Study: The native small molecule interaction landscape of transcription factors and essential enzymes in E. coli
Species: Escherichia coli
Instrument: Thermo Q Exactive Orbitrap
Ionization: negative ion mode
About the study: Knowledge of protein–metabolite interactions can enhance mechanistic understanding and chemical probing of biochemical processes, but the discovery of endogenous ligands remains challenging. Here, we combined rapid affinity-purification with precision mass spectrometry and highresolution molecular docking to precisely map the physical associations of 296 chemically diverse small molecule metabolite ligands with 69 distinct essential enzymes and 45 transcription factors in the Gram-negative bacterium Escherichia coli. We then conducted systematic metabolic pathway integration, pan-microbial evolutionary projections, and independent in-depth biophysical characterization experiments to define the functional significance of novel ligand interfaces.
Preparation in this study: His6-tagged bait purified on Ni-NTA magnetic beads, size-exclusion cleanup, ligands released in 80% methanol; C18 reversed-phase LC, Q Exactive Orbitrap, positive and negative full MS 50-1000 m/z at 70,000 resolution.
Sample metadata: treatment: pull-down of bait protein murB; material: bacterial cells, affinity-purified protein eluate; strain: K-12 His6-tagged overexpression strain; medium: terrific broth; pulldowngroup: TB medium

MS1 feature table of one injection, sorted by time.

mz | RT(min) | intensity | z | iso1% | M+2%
280.983 | 6.58 | 9.0e4 | - | - | -
262.975 | 6.58 | 8.9e4 | - | - | -
250.144 | 6.58 | 5.7e4 | - | - | -
397.186 | 6.58 | 3.4e4 | - | - | -
169.122 | 6.58 | 3.0e4 | - | - | -
262.852 | 6.58 | 2.7e4 | - | - | -
261.222 | 6.58 | 2.5e4 | - | - | -
152.985 | 6.60 | 2.6e4 | - | - | -
130.058 | 6.60 | 2.4e4 | - | - | -
269.175 | 6.60 | 2.1e4 | - | - | -
241.038 | 6.62 | 7.2e4 | - | - | -
411.347 | 6.62 | 5.3e4 | - | - | -
170.995 | 6.62 | 3.4e4 | - | - | -
301.038 | 6.62 | 3.2e4 | - | - | -
151.987 | 6.62 | 3.1e4 | - | - | -
198.149 | 6.62 | 2.6e4 | - | - | -
143.914 | 6.62 | 2.6e4 | - | - | -
355.204 | 6.64 | 1.1e5 | - | - | -
227.055 | 6.64 | 2.8e4 | - | - | -
217.180 | 6.66 | 4.8e4 | - | - | -
316.191 | 6.68 | 6.5e4 | - | - | -
387.192 | 6.68 | 5.7e4 | - | - | -
286.002 | 6.68 | 4.8e4 | - | - | -
325.238 | 6.68 | 4.7e4 | - | - | -
176.894 | 6.68 | 3.2e4 | - | - | -
385.186 | 6.68 | 2.9e4 | - | - | -
257.066 | 6.68 | 2.5e4 | - | - | -
463.291 | 6.68 | 2.5e4 | - | - | -
226.108 | 6.68 | 2.2e4 | - | - | -
319.139 | 6.68 | 2.2e4 | - | - | -
371.207 | 6.68 | 2.0e4 | - | - | -
255.196 | 6.71 | 6.0e4 | - | - | -
197.154 | 6.71 | 5.7e4 | - | - | -
315.254 | 6.71 | 4.7e4 | - | - | -
214.180 | 6.71 | 4.4e4 | - | - | -
399.275 | 6.71 | 3.9e4 | - | - | -
227.985 | 6.71 | 3.6e4 | - | - | -
247.118 | 6.71 | 2.9e4 | - | - | -
242.867 | 6.71 | 2.7e4 | - | - | -
342.798 | 6.71 | 2.7e4 | - | - | -
355.248 | 6.71 | 2.4e4 | - | - | -
209.118 | 6.71 | 2.3e4 | - | - | -
307.996 | 6.73 | 9.5e4 | 3 | 53 | -
285.207 | 6.73 | 3.1e4 | - | - | -
181.049 | 6.73 | 2.1e4 | - | - | -
285.170 | 6.73 | 1.9e4 | - | - | -
513.058 | 6.75 | 4.6e4 | 2 | 80 | -
462.497 | 6.75 | 2.9e4 | - | - | -
209.081 | 6.75 | 2.5e4 | - | - | -
394.975 | 6.77 | 3.7e4 | - | - | -
341.197 | 6.77 | 2.5e4 | - | - | -
383.280 | 6.79 | 6.8e4 | - | - | -
431.219 | 6.81 | 9.0e4 | - | - | -
327.254 | 6.81 | 6.4e4 | - | - | -
286.976 | 6.81 | 6.2e4 | - | - | -
241.870 | 6.81 | 5.8e4 | - | - | -
453.394 | 6.81 | 5.6e4 | - | - | -
380.032 | 6.81 | 4.3e4 | - | - | -
248.080 | 6.81 | 4.0e4 | - | - | -
116.961 | 6.81 | 3.7e4 | - | - | -
191.110 | 6.81 | 3.4e4 | - | - | -
270.215 | 6.81 | 3.3e4 | - | - | -
229.127 | 6.83 | 2.5e4 | - | - | -
177.040 | 6.85 | 1.0e5 | - | - | -
194.071 | 6.85 | 9.7e4 | - | - | -
260.818 | 6.85 | 4.2e4 | - | - | -
245.154 | 6.85 | 3.6e4 | - | - | -
311.222 | 6.85 | 3.6e4 | - | - | -
173.099 | 6.85 | 2.9e4 | - | - | -
194.988 | 6.85 | 2.3e4 | - | - | -
125.899 | 6.87 | 1.2e5 | - | - | -
179.055 | 6.87 | 9.2e4 | - | - | -
115.919 | 6.87 | 8.1e4 | - | - | -
279.127 | 6.87 | 7.4e4 | - | - | -
426.967 | 6.87 | 6.8e4 | - | - | -
161.099 | 6.87 | 6.3e4 | - | - | -
387.311 | 6.87 | 4.6e4 | - | - | -
150.008 | 6.87 | 3.4e4 | - | - | -
149.951 | 6.87 | 3.4e4 | - | - | -
261.818 | 6.87 | 3.0e4 | - | - | -
475.246 | 6.89 | 1.2e5 | - | - | -
259.819 | 6.89 | 4.7e4 | - | - | -
244.997 | 6.89 | 3.8e4 | - | - | -
365.269 | 6.89 | 3.1e4 | - | - | -
242.066 | 6.89 | 3.1e4 | - | - | -
185.111 | 6.89 | 2.9e4 | - | - | -
188.092 | 6.89 | 2.7e4 | - | - | -
123.080 | 6.89 | 2.5e4 | - | - | -
281.143 | 6.91 | 1.1e5 | - | - | -
311.259 | 6.91 | 2.8e4 | - | - | -
284.974 | 6.91 | 2.7e4 | - | - | -
212.165 | 6.93 | 4.6e4 | - | - | -
519.272 | 6.95 | 6.7e4 | - | - | -
225.185 | 6.95 | 4.8e4 | - | - | -
150.055 | 6.95 | 2.5e4 | - | - | -
367.285 | 6.97 | 5.3e4 | - | - | -
205.126 | 6.97 | 4.2e4 | - | - | -
385.296 | 6.97 | 4.2e4 | - | - | -
201.039 | 6.97 | 3.8e4 | - | - | -
431.228 | 6.97 | 3.0e4 | - | - | -
180.065 | 6.97 | 2.4e4 | - | - | -
316.779 | 6.97 | 2.2e4 | - | - | -
355.285 | 7.00 | 1.2e5 | - | - | -
277.180 | 7.00 | 7.8e4 | - | - | -
441.322 | 7.00 | 4.5e4 | - | - | -
295.227 | 7.00 | 4.0e4 | - | - | -
230.945 | 7.00 | 3.1e4 | - | - | -
118.040 | 7.00 | 2.5e4 | - | - | -
249.149 | 7.02 | 4.6e4 | - | - | -
163.087 | 7.02 | 3.3e4 | - | - | -
494.969 | 7.04 | 1.1e5 | - | - | -
187.133 | 7.04 | 2.5e4 | - | - | -
130.058 | 7.04 | 2.4e4 | - | - | -
425.327 | 7.06 | 5.4e4 | - | - | -
343.158 | 7.06 | 4.2e4 | - | - | -
209.081 | 7.06 | 3.0e4 | - | - | -
243.196 | 7.06 | 2.8e4 | - | - | -
163.075 | 7.08 | 1.3e5 | - | - | -
339.290 | 7.08 | 1.2e5 | - | - | -
110.023 | 7.08 | 2.4e4 | - | - | -
151.057 | 7.10 | 5.3e4 | - | - | -
297.098 | 7.10 | 3.0e4 | - | - | -
235.133 | 7.10 | 2.9e4 | - | - | -
225.149 | 7.10 | 2.7e4 | - | - | -
229.965 | 7.10 | 2.6e4 | - | - | -
233.066 | 7.10 | 2.5e4 | - | - | -
125.899 | 7.12 | 1.2e5 | - | - | -
369.300 | 7.12 | 7.3e4 | - | - | -
371.316 | 7.12 | 7.2e4 | - | - | -
216.087 | 7.12 | 4.4e4 | - | - | -
145.013 | 7.12 | 3.9e4 | - | - | -
196.061 | 7.12 | 3.4e4 | - | - | -
235.871 | 7.12 | 3.3e4 | - | - | -
186.040 | 7.12 | 3.2e4 | - | - | -
433.244 | 7.12 | 2.9e4 | - | - | -
169.069 | 7.12 | 2.9e4 | - | - | -
389.181 | 7.12 | 2.9e4 | - | - | -
143.914 | 7.12 | 2.8e4 | - | - | -
315.254 | 7.12 | 2.7e4 | - | - | -
139.002 | 7.12 | 2.6e4 | - | - | -
169.848 | 7.14 | 6.7e4 | - | - | -
544.966 | 7.14 | 6.6e4 | - | - | -
244.118 | 7.14 | 4.5e4 | - | - | -
158.045 | 7.14 | 4.0e4 | - | - | -
261.098 | 7.14 | 3.5e4 | - | - | -
319.140 | 7.14 | 3.3e4 | - | - | -
470.261 | 7.14 | 3.1e4 | - | - | -
161.035 | 7.14 | 2.8e4 | - | - | -
232.924 | 7.14 | 2.8e4 | - | - | -
369.191 | 7.14 | 2.8e4 | - | - | -
127.002 | 7.14 | 2.6e4 | - | - | -
195.029 | 7.14 | 2.6e4 | - | - | -
305.124 | 7.16 | 3.8e4 | - | - | -
383.171 | 7.16 | 2.6e4 | - | - | -
214.070 | 7.16 | 2.6e4 | - | - | -
355.140 | 7.16 | 2.5e4 | - | - | -
156.012 | 7.18 | 3.8e4 | - | - | -
287.150 | 7.18 | 3.3e4 | - | - | -
242.066 | 7.18 | 2.7e4 | - | - | -
179.055 | 7.20 | 9.6e4 | - | - | -
257.212 | 7.20 | 3.9e4 | - | - | -
309.153 | 7.20 | 3.8e4 | - | - | -
357.174 | 7.20 | 3.7e4 | - | - | -
234.157 | 7.20 | 3.6e4 | - | - | -
256.819 | 7.20 | 3.5e4 | - | - | -
187.115 | 7.20 | 3.0e4 | - | - | -
365.233 | 7.22 | 1.1e5 | - | - | -
549.283 | 7.22 | 7.3e4 | - | - | -
175.115 | 7.22 | 5.6e4 | - | - | -
199.115 | 7.22 | 5.1e4 | - | - | -
311.150 | 7.22 | 4.0e4 | - | - | -
249.149 | 7.22 | 2.9e4 | - | - | -
371.207 | 7.22 | 2.5e4 | - | - | -
673.418 | 7.24 | 1.2e5 | - | - | -
349.130 | 7.24 | 9.4e4 | - | - | -
482.187 | 7.24 | 9.0e4 | - | - | -
405.065 | 7.24 | 6.1e4 | - | - | -
701.414 | 7.24 | 4.5e4 | - | - | -
227.055 | 7.24 | 3.6e4 | - | - | -
311.113 | 7.24 | 3.4e4 | - | - | -
227.004 | 7.24 | 3.2e4 | - | - | -
270.811 | 7.24 | 2.9e4 | - | - | -
466.247 | 7.26 | 1.3e5 | - | - | -
500.199 | 7.26 | 9.3e4 | - | - | -
363.079 | 7.26 | 7.3e4 | - | - | -
657.210 | 7.26 | 7.2e4 | - | - | -
169.016 | 7.26 | 5.2e4 | - | - | -
219.142 | 7.26 | 5.2e4 | - | - | -
409.331 | 7.26 | 4.5e4 | - | - | -
362.743 | 7.26 | 3.8e4 | - | - | -
167.037 | 7.26 | 3.8e4 | - | - | -
166.993 | 7.26 | 3.8e4 | - | - | -
226.006 | 7.26 | 3.8e4 | - | - | -
123.080 | 7.26 | 3.2e4 | - | - | -
173.099 | 7.28 | 5.2e4 | - | - | -
167.850 | 7.28 | 4.5e4 | - | - | -
303.018 | 7.28 | 3.8e4 | - | - | -
317.069 | 7.28 | 3.5e4 | - | - | -
307.140 | 7.28 | 3.3e4 | - | - | -
245.030 | 7.30 | 6.0e4 | - | - | -
262.818 | 7.32 | 6.5e4 | - | - | -
316.779 | 7.32 | 5.2e4 | - | - | -
607.325 | 7.32 | 4.9e4 | - | - | -
218.851 | 7.32 | 3.8e4 | - | - | -
198.113 | 7.32 | 3.6e4 | - | - | -
255.160 | 7.32 | 2.8e4 | - | - | -
137.891 | 7.34 | 8.4e4 | - | - | -
229.965 | 7.34 | 4.4e4 | - | - | -
695.376 | 7.34 | 4.3e4 | - | - | -
177.091 | 7.34 | 4.0e4 | - | - | -
149.951 | 7.34 | 3.1e4 | - | - | -
114.055 | 7.34 | 2.8e4 | - | - | -
467.373 | 7.36 | 6.0e4 | - | - | -
209.081 | 7.36 | 3.5e4 | - | - | -
193.086 | 7.36 | 3.3e4 | - | - | -
180.065 | 7.36 | 3.2e4 | - | - | -
411.093 | 7.38 | 9.3e4 | - | - | -
243.018 | 7.38 | 5.8e4 | - | - | -
135.080 | 7.38 | 4.6e4 | - | - | -
585.363 | 7.40 | 1.1e5 | - | - | -
112.039 | 7.40 | 5.1e4 | - | - | -
265.036 | 7.40 | 3.9e4 | - | - | -
375.024 | 7.42 | 6.5e4 | - | - | -
145.013 | 7.42 | 4.2e4 | - | - | -
298.247 | 7.42 | 3.9e4 | - | - | -
431.228 | 7.42 | 3.3e4 | - | - | -
274.137 | 7.42 | 3.1e4 | - | - | -
301.005 | 7.44 | 1.3e5 | - | - | -
335.171 | 7.44 | 8.9e4 | - | - | -
241.976 | 7.44 | 5.0e4 | - | - | -
277.180 | 7.44 | 4.6e4 | - | - | -
551.176 | 7.44 | 4.5e4 | - | - | -
183.138 | 7.44 | 4.5e4 | - | - | -
325.129 | 7.44 | 4.3e4 | - | - | -
373.044 | 7.44 | 4.0e4 | - | - | -
132.867 | 7.44 | 4.0e4 | - | - | -
343.230 | 7.44 | 3.8e4 | - | - | -
311.113 | 7.44 | 3.2e4 | - | - | -
127.896 | 7.46 | 7.2e4 | - | - | -
219.087 | 7.46 | 6.8e4 | - | - | -
223.133 | 7.46 | 6.7e4 | - | - | -
214.832 | 7.46 | 5.7e4 | - | - | -
385.186 | 7.46 | 5.4e4 | - | - | -
441.262 | 7.46 | 4.8e4 | - | - | -
125.096 | 7.46 | 4.6e4 | - | - | -
284.974 | 7.46 | 4.2e4 | - | - | -
157.032 | 7.46 | 4.0e4 | - | - | -
189.131 | 7.46 | 3.9e4 | - | - | -
231.050 | 7.46 | 3.7e4 | - | - | -
149.955 | 7.48 | 6.5e4 | - | - | -
212.834 | 7.48 | 4.8e4 | - | - | -
246.106 | 7.48 | 4.0e4 | - | - | -
155.946 | 7.48 | 3.9e4 | - | - | -
146.986 | 7.48 | 3.8e4 | - | - | -
372.808 | 7.48 | 3.5e4 | - | - | -
289.093 | 7.48 | 3.5e4 | - | - | -
375.165 | 7.48 | 3.4e4 | - | - | -
149.096 | 7.50 | 5.4e4 | - | - | -
205.071 | 7.50 | 4.6e4 | - | - | -
445.258 | 7.50 | 3.9e4 | - | - | -
385.223 | 7.50 | 3.8e4 | - | - | -
319.140 | 7.50 | 3.3e4 | - | - | -
132.899 | 7.52 | 1.2e5 | - | - | -
468.243 | 7.52 | 6.5e4 | - | - | -
337.184 | 7.52 | 6.2e4 | - | - | -
413.217 | 7.52 | 5.4e4 | - | - | -
232.924 | 7.52 | 3.4e4 | - | - | -
399.990 | 7.54 | 1.1e5 | - | - | -
409.165 | 7.54 | 7.1e4 | - | - | -
311.974 | 7.54 | 6.2e4 | - | - | -
733.452 | 7.54 | 5.3e4 | - | - | -
499.149 | 7.54 | 4.7e4 | - | - | -
387.184 | 7.54 | 4.2e4 | - | - | -
708.454 | 7.56 | 7.8e4 | - | - | -
365.176 | 7.56 | 5.3e4 | - | - | -
123.080 | 7.56 | 3.4e4 | - | - | -
125.899 | 7.58 | 1.3e5 | - | - | -
297.279 | 7.58 | 6.6e4 | - | - | -
181.035 | 7.58 | 4.7e4 | - | - | -
133.065 | 7.60 | 7.4e4 | - | - | -
164.060 | 7.60 | 5.3e4 | - | - | -
451.379 | 7.60 | 5.1e4 | - | - | -
159.102 | 7.60 | 3.7e4 | - | - | -
471.260 | 7.62 | 4.4e4 | - | - | -
173.117 | 7.62 | 3.8e4 | - | - | -
401.181 | 7.62 | 3.6e4 | - | - | -
359.262 | 7.66 | 1.2e5 | - | - | -
439.125 | 7.66 | 6.7e4 | - | - | -
355.140 | 7.66 | 3.6e4 | - | - | -
439.379 | 7.68 | 1.3e5 | - | - | -
470.261 | 7.68 | 9.5e4 | - | - | -
353.161 | 7.68 | 4.0e4 | - | - | -
180.065 | 7.68 | 3.1e4 | - | - | -
341.179 | 7.70 | 5.2e4 | - | - | -
247.173 | 7.70 | 4.1e4 | - | - | -
265.032 | 7.70 | 4.1e4 | - | - | -
277.180 | 7.70 | 3.6e4 | - | - | -
203.146 | 7.70 | 3.3e4 | - | - | -
509.420 | 7.72 | 5.6e4 | - | - | -
407.293 | 7.72 | 5.4e4 | - | - | -
551.176 | 7.72 | 4.2e4 | - | - | -
435.260 | 7.74 | 7.0e4 | - | - | -
498.256 | 7.74 | 4.8e4 | - | - | -
253.056 | 7.76 | 1.1e5 | - | - | -
459.202 | 7.76 | 5.5e4 | - | - | -
453.394 | 7.76 | 5.5e4 | - | - | -
158.045 | 7.76 | 4.8e4 | - | - | -
285.171 | 7.76 | 4.4e4 | - | - | -
220.178 | 7.78 | 6.0e4 | - | - | -
241.180 | 7.78 | 4.0e4 | - | - | -
125.096 | 7.80 | 4.3e4 | - | - | -
353.215 | 7.82 | 9.7e4 | - | - | -
349.186 | 7.82 | 6.6e4 | - | - | -
230.945 | 7.82 | 5.1e4 | - | - | -
274.138 | 7.82 | 3.2e4 | - | - | -
136.990 | 7.84 | 5.0e4 | - | - | -
165.054 | 7.84 | 3.7e4 | - | - | -
364.270 | 7.86 | 1.1e5 | - | - | -
167.037 | 7.86 | 8.8e4 | - | - | -
162.055 | 7.86 | 4.8e4 | - | - | -
183.138 | 7.86 | 4.5e4 | - | - | -
216.095 | 7.86 | 4.3e4 | - | - | -
242.220 | 7.86 | 3.6e4 | - | - | -
122.031 | 7.86 | 3.3e4 | - | - | -
240.058 | 7.88 | 1.0e5 | - | - | -
241.056 | 7.88 | 1.0e5 | - | - | -
247.009 | 7.88 | 6.0e4 | - | - | -
225.025 | 7.88 | 5.9e4 | - | - | -
201.039 | 7.88 | 4.5e4 | - | - | -
293.124 | 7.90 | 5.4e4 | - | - | -
158.045 | 7.90 | 4.8e4 | - | - | -
170.045 | 7.92 | 5.2e4 | - | - | -
281.103 | 7.92 | 4.1e4 | - | - | -
170.118 | 7.94 | 5.0e4 | - | - | -
144.054 | 7.94 | 4.3e4 | - | - | -
200.055 | 7.96 | 8.2e4 | - | - | -
317.037 | 7.96 | 8.1e4 | - | - | -
389.076 | 7.96 | 8.1e4 | - | - | -
247.082 | 7.96 | 5.9e4 | - | - | -
401.181 | 7.96 | 5.7e4 | - | - | -
244.119 | 7.96 | 5.6e4 | - | - | -
551.176 | 7.96 | 5.3e4 | - | - | -
194.045 | 7.96 | 4.6e4 | - | - | -
232.090 | 7.96 | 4.3e4 | - | - | -
493.426 | 7.98 | 6.9e4 | - | - | -
261.189 | 7.98 | 5.6e4 | - | - | -
475.178 | 7.98 | 5.6e4 | - | - | -
383.171 | 7.98 | 4.3e4 | - | - | -
196.884 | 7.98 | 4.1e4 | - | - | -
405.250 | 8.00 | 1.2e5 | - | - | -
235.133 | 8.00 | 7.0e4 | - | - | -
345.246 | 8.00 | 6.4e4 | - | - | -
285.171 | 8.00 | 5.1e4 | - | - | -
196.061 | 8.00 | 4.8e4 | - | - | -
197.117 | 8.00 | 4.7e4 | - | - | -
177.091 | 8.00 | 4.6e4 | - | - | -
172.060 | 8.00 | 4.5e4 | - | - | -
224.027 | 8.02 | 1.0e5 | - | - | -
305.124 | 8.02 | 6.1e4 | - | - | -
216.087 | 8.02 | 5.4e4 | - | - | -
341.124 | 8.02 | 5.4e4 | - | - | -
231.050 | 8.02 | 4.7e4 | - | - | -
391.198 | 8.02 | 4.7e4 | - | - | -
283.058 | 8.02 | 4.7e4 | - | - | -
138.018 | 8.02 | 4.6e4 | - | - | -
415.197 | 8.02 | 4.6e4 | - | - | -
295.118 | 8.02 | 4.2e4 | - | - | -
481.426 | 8.04 | 1.1e5 | - | - | -
244.997 | 8.04 | 7.8e4 | - | - | -
339.326 | 8.04 | 5.6e4 | - | - | -
174.076 | 8.04 | 5.0e4 | - | - | -
162.055 | 8.06 | 4.5e4 | - | - | -
232.924 | 8.14 | 7.6e4 | - | - | -
551.467 | 8.14 | 6.2e4 | - | - | -
235.170 | 8.16 | 1.2e5 | - | - | -
211.060 | 8.18 | 4.4e4 | - | - | -
138.055 | 8.20 | 5.1e4 | - | - | -
154.050 | 8.20 | 5.1e4 | - | - | -
173.117 | 8.20 | 4.1e4 | - | - | -
325.293 | 8.20 | 3.9e4 | - | - | -
275.204 | 8.22 | 6.6e4 | - | - | -
132.867 | 8.22 | 5.8e4 | - | - | -
387.166 | 8.22 | 5.6e4 | - | - | -
215.128 | 8.22 | 5.6e4 | - | - | -
171.084 | 8.22 | 5.4e4 | - | - | -
167.033 | 8.22 | 4.9e4 | - | - | -
231.123 | 8.22 | 3.9e4 | - | - | -
373.045 | 8.24 | 1.2e5 | - | - | -
389.181 | 8.24 | 6.8e4 | - | - | -
151.987 | 8.24 | 5.4e4 | - | - | -
746.462 | 8.24 | 5.4e4 | - | - | -
341.233 | 8.24 | 5.3e4 | - | - | -
323.149 | 8.24 | 4.8e4 | - | - | -
747.434 | 8.24 | 4.5e4 | - | - | -
241.180 | 8.24 | 4.3e4 | - | - | -
193.086 | 8.24 | 4.0e4 | - | - | -
311.974 | 8.28 | 6.1e4 | - | - | -
285.207 | 8.30 | 4.4e4 | - | - | -
289.220 | 8.31 | 6.2e4 | - | - | -
523.472 | 8.35 | 1.2e5 | - | - | -
